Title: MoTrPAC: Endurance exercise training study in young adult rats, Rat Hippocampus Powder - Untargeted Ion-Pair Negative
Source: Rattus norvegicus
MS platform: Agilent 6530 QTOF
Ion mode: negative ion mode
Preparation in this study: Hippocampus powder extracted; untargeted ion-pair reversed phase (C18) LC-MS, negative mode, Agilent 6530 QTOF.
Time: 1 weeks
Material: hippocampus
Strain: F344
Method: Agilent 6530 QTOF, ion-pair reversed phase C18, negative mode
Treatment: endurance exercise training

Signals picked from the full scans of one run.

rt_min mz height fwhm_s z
1.11 1032.927 7.8e3 7 1
1.11 1122.856 7.2e3 5 -
1.11 844.881 7.0e3 8 -
1.11 1024.936 6.7e3 8 1
1.11 1023.939 6.2e3 8 -
1.11 1113.936 6.1e3 8 1
1.11 1108.884 6.1e3 8 -
1.11 254.984 6.1e3 8 -
1.11 1031.929 6.0e3 8 -
1.11 928.889 5.8e3 5 -
1.11 618.965 5.7e3 5 -
1.11 1039.919 5.5e3 4 -
1.11 1162.928 5.4e3 5 2
1.13 614.966 1.3e5 8 1
1.13 696.975 1.2e5 8 1
1.13 141.026 1.2e5 8 1
1.13 810.932 1.0e5 8 1
1.13 630.941 9.1e4 8 1
1.13 778.983 8.8e4 10 1
1.13 876.966 7.6e4 8 1
1.13 990.923 7.0e4 8 1
1.13 826.907 5.3e4 8 1
1.13 1072.931 5.2e4 8 1
1.13 1006.898 4.4e4 8 1
1.13 763.007 3.8e4 11 -
1.13 1170.915 3.7e4 8 1
1.13 1154.939 3.0e4 8 1
1.13 646.916 2.9e4 8 1
1.13 450.950 2.7e4 8 1
1.13 1104.881 2.7e4 8 1
1.13 1040.981 2.3e4 8 -
1.13 1188.890 2.2e4 5 1
1.13 1138.963 2.2e4 8 1
1.13 239.009 2.1e4 8 1
1.13 744.899 1.7e4 8 1
1.13 1022.874 1.5e4 8 1
1.13 994.923 1.1e4 8 -
1.13 814.931 1.1e4 5 1
1.13 912.914 9.9e3 8 1
1.13 896.940 9.8e3 8 1
1.13 1075.934 9.5e3 8 1
1.13 716.949 9.3e3 9 -
1.13 798.957 9.2e3 8 1
1.13 1010.892 8.2e3 9 1
1.13 1179.899 8.1e3 7 -
1.13 1081.919 7.7e3 5 1
1.13 1130.911 7.7e3 7 1
1.13 732.923 7.7e3 8 -
1.13 830.906 7.3e3 8 -
1.13 634.940 6.8e3 8 -
1.13 1080.922 6.5e3 7 -
1.13 700.975 6.4e3 11 -
1.13 1105.941 6.2e3 8 -
1.13 940.866 6.0e3 5 -
1.13 983.938 5.6e3 8 -
1.15 944.998 7.4e3 8 1
1.19 102.057 1.1e4 3 -
1.23 145.062 6.0e4 4 1
1.23 402.165 2.9e4 4 1
1.23 214.049 1.7e4 5 -
1.23 471.152 9.6e3 3 1
1.23 659.268 8.0e3 3 -
1.24 381.111 6.5e4 5 1
1.26 499.052 4.8e4 4 -
1.26 631.139 4.7e4 4 -
1.26 881.168 4.3e4 4 -
1.26 874.096 4.2e4 4 -
1.26 756.154 4.1e4 4 -
1.26 749.082 3.7e4 4 -
1.26 1006.183 3.5e4 4 -
1.26 1131.198 3.3e4 4 -
1.26 624.067 3.1e4 4 -
1.26 999.111 2.4e4 4 -
1.26 506.124 2.1e4 5 -
1.26 839.123 2.0e4 4 -
1.26 964.137 1.9e4 4 -
1.26 589.093 1.7e4 4 -
1.26 971.210 1.3e4 4 -
1.26 751.079 1.3e4 4 -
1.26 883.166 1.2e4 4 -
1.26 714.107 1.2e4 4 -
1.26 846.195 1.0e4 4 -
1.26 501.049 1.0e4 4 -
1.26 626.064 9.9e3 4 -
1.26 758.152 9.4e3 4 -
1.26 374.037 6.2e3 5 -
1.28 249.022 9.3e4 5 1
1.28 630.122 4.6e4 4 -
1.28 880.151 3.2e4 4 -
1.28 755.137 3.0e4 4 -
1.28 886.205 2.8e4 3 -
1.28 887.220 2.6e4 4 -
1.28 762.208 2.4e4 4 -
1.28 1012.237 1.9e4 4 -
1.28 720.162 1.1e4 3 -
1.28 79.958 1.0e4 9 -
1.29 636.176 4.4e4 4 -
1.29 505.106 4.1e4 4 -
1.29 892.260 2.7e4 4 1
1.29 637.192 2.2e4 4 -
1.29 761.190 1.6e4 4 -
1.29 768.261 1.4e4 4 -
1.29 643.248 1.2e4 5 -
1.29 380.092 1.0e4 5 -
1.29 1154.398 1.0e4 3 -
1.29 1148.343 9.5e3 3 -
1.29 1023.330 9.4e3 4 -
1.29 595.148 5.8e3 4 -
1.29 339.064 5.8e3 6 -
1.31 124.008 9.4e4 9 1
1.31 511.161 3.5e4 4 1
1.31 773.300 2.6e4 5 1
1.31 904.369 2.2e4 5 1
1.31 898.315 1.8e4 4 1
1.31 1160.453 1.5e4 4 1
1.31 767.245 1.4e4 4 -
1.31 642.231 9.5e3 5 -
1.31 1035.438 8.4e3 4 1
1.31 1029.383 5.7e3 4 1
1.33 779.355 1.6e5 5 1
1.33 1172.563 7.4e4 4 1
1.33 648.285 4.1e4 5 1
1.33 386.146 2.9e4 5 -
1.33 517.216 2.4e4 5 1
1.33 910.423 1.6e4 4 1
1.33 255.077 1.4e4 5 -
1.33 1166.507 1.4e4 4 1
1.33 387.164 1.2e4 6 -
1.33 1041.493 5.3e3 5 1
1.34 1178.617 3.7e4 4 1
1.34 654.340 3.3e4 5 1
1.34 785.410 3.0e4 5 1
1.34 392.201 3.0e4 5 1
1.34 130.063 2.6e4 6 -
1.34 523.271 1.8e4 5 1
1.34 88.041 1.6e4 6 -
1.34 261.132 1.6e4 5 1
1.34 916.479 1.1e4 5 1
1.34 1047.548 6.7e3 4 1
1.36 851.401 9.0e3 4 -
1.36 595.317 7.7e3 4 -
1.36 857.456 6.5e3 4 1
1.39 585.217 9.8e3 3 -
1.39 313.129 8.1e3 3 -
1.41 595.166 9.4e3 4 1
1.41 778.232 8.2e3 4 1
1.43 464.097 2.7e4 11 1
1.43 323.078 1.5e4 8 1
1.43 736.185 1.0e4 4 1
1.43 877.204 7.4e3 5 1
1.43 919.250 6.1e3 4 1
1.43 1018.223 6.0e3 4 1
1.44 605.116 2.6e4 13 1
1.44 281.031 2.1e4 14 1
1.44 140.012 1.7e4 15 -
1.44 788.182 9.5e3 11 1
1.44 647.163 7.9e3 11 1
1.44 78.960 5.7e3 15 -
1.46 887.153 1.2e4 12 1
1.46 1028.173 7.9e3 13 1
1.46 929.201 6.8e3 10 1
1.48 909.135 6.0e3 14 1
1.53 768.116 5.8e3 15 -
1.53 1070.219 5.4e3 11 1
1.56 704.088 6.4e3 14 1
1.59 845.107 8.5e3 15 1
1.59 444.032 7.9e3 15 -
1.64 303.013 5.8e3 18 -
1.99 135.032 8.4e3 11 -
2.06 397.006 5.9e3 8 -
2.19 180.067 8.2e3 7 -
2.24 151.026 1.5e4 15 1
2.38 380.177 1.2e4 9 1
2.38 430.223 7.2e3 8 1
2.38 359.150 6.4e3 10 -
2.39 374.157 5.4e4 9 1
2.39 283.164 1.0e4 8 1
2.39 549.216 8.1e3 7 1
2.39 436.242 7.8e3 7 1
2.39 561.170 6.8e3 9 1
2.41 243.062 5.7e4 10 1
2.41 116.929 2.2e4 17 -
2.41 396.139 1.9e4 10 1
2.44 487.132 4.4e4 11 1
2.48 359.003 6.8e3 14 1
2.48 478.142 5.5e3 13 1
2.49 325.065 5.4e3 12 -
2.54 982.992 1.7e4 4 -
2.54 955.972 1.6e4 4 -
2.56 980.016 1.7e5 4 1
2.56 1037.930 4.4e4 4 1
2.56 1051.946 8.5e3 4 1
2.56 1079.938 8.4e3 8 1
3.67 132.924 8.3e3 18 -
3.67 99.926 5.6e3 18 -
3.71 201.981 7.0e3 18 -
3.72 245.971 2.0e4 20 -
3.74 102.056 1.1e4 10 -
3.76 146.046 7.2e4 12 1
3.77 414.127 8.8e3 15 1
